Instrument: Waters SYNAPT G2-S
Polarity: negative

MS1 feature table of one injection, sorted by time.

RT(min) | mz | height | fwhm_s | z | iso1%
7.62 | 471.296 | 4.8e2 | 37 | - | -
7.70 | 351.181 | 2.8e3 | 20 | - | -
7.70 | 393.171 | 6.4e2 | 57 | - | -
7.70 | 433.223 | 4.6e2 | 28 | - | -
7.70 | 431.206 | 3.1e2 | 28 | - | -
7.75 | 425.218 | 2.9e3 | 20 | - | -
7.75 | 359.208 | 1.8e3 | 25 | - | -
7.75 | 459.296 | 5.3e2 | 28 | - | -
7.75 | 449.251 | 3.3e2 | 24 | - | -
7.75 | 183.012 | 2.9e2 | 40 | - | -
7.75 | 473.314 | 2.8e2 | 25 | - | -
7.75 | 311.221 | 1.9e2 | 40 | - | -
7.81 | 591.353 | 2.5e3 | 12 | - | -
7.81 | 415.174 | 2.4e3 | 17 | - | -
7.81 | 279.614 | 1.5e3 | 33 | 2 | 28
7.81 | 359.186 | 1.3e3 | 15 | - | -
7.81 | 461.254 | 7.7e2 | 25 | - | -
7.81 | 483.296 | 6.7e2 | 25 | - | -
7.81 | 385.222 | 6.1e2 | 28 | - | -
7.81 | 473.277 | 6.0e2 | 16 | - | -
7.81 | 341.179 | 3.8e2 | 28 | - | -
7.81 | 240.912 | 1.9e2 | 68 | - | -
7.89 | 465.210 | 3.0e3 | 12 | - | -
7.89 | 533.199 | 6.7e2 | 20 | - | -
7.89 | 600.228 | 5.7e2 | 43 | - | -
7.89 | 146.939 | 5.2e2 | 84 | - | -
7.89 | 339.162 | 2.4e2 | 28 | - | -
7.89 | 187.942 | 2.3e2 | 81 | - | -
7.89 | 394.173 | 2.0e2 | 28 | - | -
7.95 | 347.149 | 1.6e3 | 25 | - | -
7.95 | 441.251 | 1.4e3 | 20 | - | -
7.95 | 113.025 | 1.3e3 | 13 | - | -
7.95 | 216.853 | 4.3e2 | 61 | - | -
7.95 | 409.223 | 4.1e2 | 20 | - | -
7.95 | 195.907 | 4.0e2 | 68 | - | -
7.95 | 241.181 | 3.1e2 | 21 | - | -
7.95 | 232.060 | 2.9e2 | 53 | - | -
7.95 | 588.896 | 1.9e2 | 20 | - | -
8.03 | 401.159 | 2.3e3 | 23 | - | -
8.03 | 373.223 | 8.8e2 | 16 | - | -
8.03 | 289.617 | 6.0e2 | 45 | - | -
8.03 | 102.949 | 4.2e2 | 96 | - | -
8.03 | 333.135 | 2.0e2 | 64 | - | -
8.09 | 445.223 | 2.9e3 | 25 | 1 | 26
8.09 | 411.237 | 8.7e2 | 15 | 1 | 24
8.09 | 150.915 | 4.4e2 | 73 | - | -
8.09 | 327.178 | 4.2e2 | 32 | - | -
8.17 | 485.278 | 1.1e3 | 20 | - | -
8.17 | 174.864 | 3.0e2 | 100 | - | -
8.17 | 501.134 | 2.8e2 | 16 | - | -
8.22 | 315.253 | 1.3e3 | 12 | - | -
8.22 | 269.131 | 4.9e2 | 20 | - | -
8.22 | 281.620 | 3.4e2 | 28 | - | -
8.22 | 387.237 | 3.2e2 | 20 | - | -
8.28 | 333.171 | 2.3e3 | 20 | - | -
8.28 | 343.249 | 1.2e3 | 16 | - | -
8.28 | 437.217 | 3.4e2 | 56 | - | -
8.28 | 295.137 | 3.3e2 | 28 | - | -
8.28 | 309.206 | 2.0e2 | 28 | - | -
8.28 | 184.915 | 1.9e2 | 40 | - | -
8.36 | 249.114 | 9.1e2 | 23 | - | -
8.36 | 192.929 | 5.3e2 | 121 | - | -
8.42 | 271.227 | 7.9e2 | 16 | - | -
8.42 | 395.248 | 3.4e2 | 32 | - | -
8.50 | 573.179 | 1.9e3 | 16 | - | -
8.50 | 367.214 | 2.0e2 | 25 | - | -
8.56 | 311.168 | 8.6e2 | 85 | - | -
8.56 | 128.928 | 2.8e2 | 93 | - | -
8.56 | 494.823 | 2.8e2 | 28 | - | -
8.63 | 347.186 | 2.5e3 | 15 | - | -
8.63 | 309.173 | 7.5e2 | 36 | - | -
8.63 | 263.129 | 5.3e2 | 12 | - | -
8.63 | 129.975 | 4.6e2 | 61 | - | -
8.69 | 358.846 | 1.9e2 | 60 | - | -
8.75 | 371.245 | 1.8e3 | 12 | - | -
8.75 | 315.254 | 9.1e2 | 15 | - | -
8.75 | 343.249 | 8.0e2 | 28 | - | -
8.75 | 396.890 | 5.7e2 | 108 | - | -
8.75 | 269.212 | 5.2e2 | 45 | - | -
8.75 | 403.262 | 4.8e2 | 56 | - | -
8.75 | 306.824 | 2.6e2 | 20 | - | -
8.75 | 250.840 | 2.0e2 | 20 | - | -
8.83 | 398.887 | 2.5e2 | 73 | - | -
8.89 | 361.203 | 8.8e2 | 20 | - | -
8.89 | 305.175 | 5.3e2 | 16 | - | -
8.89 | 194.924 | 2.1e2 | 77 | - | -
8.97 | 279.163 | 3.6e2 | 136 | - | -
8.97 | 312.171 | 2.3e2 | 48 | - | -
9.02 | 146.924 | 5.0e2 | 25 | - | -
9.02 | 260.916 | 3.4e2 | 53 | - | -
9.10 | 264.161 | 9.8e2 | 15 | - | -
9.10 | 367.245 | 9.3e2 | 15 | - | -
9.16 | 321.207 | 5.0e2 | 25 | - | -
9.16 | 394.890 | 4.4e2 | 65 | - | -
9.16 | 351.221 | 1.7e2 | 53 | - | -
9.16 | 532.866 | 1.6e2 | 48 | - | -
9.22 | 309.145 | 7.3e2 | 20 | - | -
9.22 | 464.878 | 2.6e2 | 76 | - | -
9.30 | 297.243 | 1.2e3 | 28 | - | -
9.30 | 353.200 | 5.2e2 | 37 | - | -
9.30 | 407.187 | 4.5e2 | 28 | - | -
9.30 | 326.904 | 3.8e2 | 90 | - | -
9.36 | 328.904 | 5.2e2 | 101 | - | -
9.36 | 842.718 | 3.5e2 | 57 | - | -
9.36 | 421.226 | 2.8e2 | 24 | - | -
9.36 | 221.066 | 2.4e2 | 85 | - | -
9.36 | 263.103 | 2.2e2 | 28 | - | -
9.44 | 194.906 | 2.0e3 | 62 | - | -
9.44 | 272.884 | 4.9e2 | 45 | - | -
9.44 | 484.858 | 3.2e2 | 33 | - | -
9.44 | 294.183 | 2.6e2 | 81 | - | -
9.50 | 307.195 | 1.9e3 | 37 | 1 | 27
9.50 | 256.846 | 1.1e3 | 37 | - | -
9.50 | 178.050 | 8.9e2 | 105 | - | -
9.50 | 118.927 | 8.3e2 | 85 | - | -
9.50 | 377.273 | 8.1e2 | 52 | 1 | 24
9.50 | 562.808 | 7.6e2 | 48 | - | -
9.50 | 766.771 | 5.0e2 | 25 | - | -
9.50 | 840.703 | 4.3e2 | 48 | - | -
9.50 | 195.905 | 3.9e2 | 73 | - | -
9.50 | 212.002 | 3.7e2 | 60 | - | -
9.50 | 814.698 | 3.5e2 | 68 | - | -
9.50 | 662.736 | 3.4e2 | 80 | - | -
9.50 | 172.958 | 3.2e2 | 25 | - | -
9.50 | 176.896 | 3.2e2 | 77 | - | -
9.50 | 688.757 | 3.0e2 | 45 | - | -
9.50 | 196.025 | 3.0e2 | 44 | - | -
9.50 | 724.872 | 2.9e2 | 62 | - | -
9.50 | 191.056 | 2.9e2 | 68 | - | -
9.50 | 258.916 | 2.7e2 | 182 | - | -
9.50 | 770.701 | 2.4e2 | 37 | - | -
9.50 | 239.067 | 2.2e2 | 40 | - | -
9.50 | 848.689 | 1.9e2 | 40 | - | -
9.50 | 197.067 | 1.8e2 | 28 | - | -
9.58 | 342.873 | 2.1e3 | 45 | - | -
9.58 | 216.854 | 1.4e3 | 37 | - | -
9.58 | 327.127 | 1.1e3 | 12 | - | -
9.58 | 410.861 | 1.0e3 | 48 | - | -
9.58 | 478.848 | 7.4e2 | 45 | - | -
9.58 | 656.885 | 6.2e2 | 33 | - | -
9.58 | 190.928 | 5.9e2 | 40 | - | -
9.58 | 239.836 | 5.8e2 | 57 | - | -
9.58 | 300.810 | 5.5e2 | 37 | - | -
9.58 | 546.835 | 5.4e2 | 68 | - | -
9.58 | 154.947 | 5.1e2 | 37 | - | -
9.58 | 199.851 | 4.9e2 | 52 | - | -
9.58 | 808.833 | 4.5e2 | 53 | - | -
9.58 | 177.903 | 4.4e2 | 65 | - | -
9.58 | 552.782 | 3.5e2 | 17 | - | -
9.58 | 160.936 | 2.8e2 | 52 | - | -
9.58 | 232.925 | 2.8e2 | 32 | - | -
9.58 | 179.056 | 2.6e2 | 97 | - | -
9.58 | 646.858 | 2.6e2 | 25 | - | -
9.58 | 704.733 | 2.5e2 | 42 | - | -
9.58 | 468.820 | 2.4e2 | 28 | - | -
9.58 | 622.847 | 2.4e2 | 44 | - | -
9.63 | 117.929 | 2.8e3 | 165 | - | -
9.63 | 274.885 | 2.5e3 | 60 | 1 | 20
9.63 | 337.205 | 1.9e3 | 45 | 1 | 19
9.63 | 114.934 | 1.2e3 | 158 | - | -
9.63 | 510.882 | 6.3e2 | 40 | - | -
9.63 | 798.718 | 6.2e2 | 45 | - | -
9.63 | 290.859 | 6.1e2 | 57 | - | -
9.63 | 630.796 | 6.1e2 | 37 | - | -
9.63 | 332.845 | 6.0e2 | 48 | - | -
9.63 | 698.783 | 6.0e2 | 53 | - | -
9.63 | 714.756 | 5.8e2 | 65 | - | -
9.63 | 730.731 | 5.0e2 | 78 | - | -
9.63 | 184.916 | 4.9e2 | 45 | - | -
9.63 | 338.762 | 4.8e2 | 24 | - | -
9.63 | 662.746 | 4.8e2 | 15 | - | -
9.63 | 400.833 | 3.8e2 | 28 | - | -
9.63 | 181.072 | 3.4e2 | 113 | - | -
9.63 | 664.828 | 3.4e2 | 48 | - | -
9.63 | 756.742 | 3.2e2 | 37 | - | -
9.63 | 822.734 | 2.7e2 | 50 | - | -
9.63 | 578.867 | 2.7e2 | 45 | - | -
9.63 | 196.869 | 2.6e2 | 42 | - | -
9.63 | 520.746 | 2.6e2 | 37 | - | -
9.63 | 452.758 | 2.5e2 | 44 | - | -
9.63 | 151.012 | 2.5e2 | 148 | - | -
9.63 | 620.768 | 2.2e2 | 28 | - | -
9.63 | 642.747 | 1.7e2 | 35 | - | -
9.69 | 206.898 | 1.4e3 | 73 | - | -
9.69 | 102.957 | 1.3e3 | 65 | - | -
9.69 | 426.834 | 9.8e2 | 65 | - | -
9.69 | 494.821 | 8.2e2 | 57 | - | -
9.69 | 432.195 | 7.8e2 | 48 | - | -
9.69 | 646.768 | 6.0e2 | 53 | - | -
9.69 | 165.041 | 5.1e2 | 93 | - | -
9.69 | 217.855 | 4.6e2 | 20 | - | -
9.69 | 730.822 | 3.9e2 | 48 | - | -
9.69 | 307.158 | 3.8e2 | 28 | - | -
9.69 | 368.797 | 3.6e2 | 68 | - | -
9.69 | 748.790 | 3.6e2 | 24 | - | -
9.69 | 238.815 | 3.5e2 | 81 | - | -
9.69 | 710.747 | 3.2e2 | 40 | - | -
9.69 | 800.716 | 3.2e2 | 53 | - | -
9.69 | 138.911 | 3.0e2 | 68 | - | -
9.69 | 746.706 | 3.0e2 | 28 | - | -
